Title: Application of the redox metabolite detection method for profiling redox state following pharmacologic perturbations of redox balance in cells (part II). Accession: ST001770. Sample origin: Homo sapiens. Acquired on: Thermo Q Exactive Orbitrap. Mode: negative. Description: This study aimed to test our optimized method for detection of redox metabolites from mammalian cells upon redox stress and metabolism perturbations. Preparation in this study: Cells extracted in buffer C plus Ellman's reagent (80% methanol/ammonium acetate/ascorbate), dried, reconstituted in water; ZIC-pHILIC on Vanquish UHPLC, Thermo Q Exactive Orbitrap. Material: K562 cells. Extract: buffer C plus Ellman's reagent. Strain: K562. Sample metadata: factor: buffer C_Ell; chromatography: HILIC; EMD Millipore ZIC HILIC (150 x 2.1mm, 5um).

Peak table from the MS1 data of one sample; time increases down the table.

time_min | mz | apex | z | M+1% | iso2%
5.61 | 567.114 | 7.2e4 | - | - | -
5.61 | 585.981 | 6.8e4 | - | - | -
5.63 | 424.968 | 1.8e5 | - | - | -
5.63 | 598.082 | 1.1e5 | - | - | -
5.65 | 89.038 | 2.6e5 | - | - | -
5.65 | 89.006 | 2.2e5 | - | - | -
5.65 | 351.979 | 1.9e5 | - | - | -
5.65 | 89.009 | 1.8e5 | - | - | -
5.65 | 460.900 | 1.2e5 | - | - | -
5.65 | 274.998 | 1.2e5 | - | - | -
5.65 | 290.041 | 1.1e5 | - | - | -
5.65 | 321.001 | 1.0e5 | - | - | -
5.65 | 223.028 | 9.9e4 | - | - | -
5.65 | 288.918 | 9.6e4 | - | - | -
5.65 | 238.109 | 7.5e4 | - | - | -
5.65 | 687.208 | 7.3e4 | - | - | -
5.65 | 596.973 | 7.2e4 | - | - | -
5.65 | 229.959 | 7.1e4 | - | - | -
5.65 | 261.010 | 6.7e4 | - | - | -
5.68 | 221.012 | 7.2e5 | - | - | -
5.68 | 100.986 | 3.3e5 | - | - | -
5.68 | 628.038 | 1.2e5 | - | - | -
5.68 | 238.128 | 1.0e5 | - | - | -
5.68 | 242.176 | 9.5e4 | - | - | -
5.68 | 394.923 | 8.0e4 | - | - | -
5.68 | 457.943 | 7.8e4 | - | - | -
5.68 | 220.008 | 7.1e4 | - | - | -
5.72 | 89.030 | 6.1e5 | - | - | -
5.72 | 89.015 | 4.6e5 | - | - | -
5.72 | 834.905 | 2.7e5 | - | - | -
5.72 | 189.046 | 1.5e5 | - | - | -
5.72 | 226.084 | 1.4e5 | - | - | -
5.72 | 428.933 | 1.3e5 | - | - | -
5.72 | 574.082 | 1.1e5 | - | - | -
5.72 | 308.990 | 1.1e5 | - | - | -
5.72 | 309.985 | 8.9e4 | - | - | -
5.72 | 327.182 | 7.7e4 | - | - | -
5.72 | 292.192 | 7.5e4 | - | - | -
5.72 | 379.979 | 6.3e4 | - | - | -
5.75 | 89.002 | 8.5e5 | - | - | -
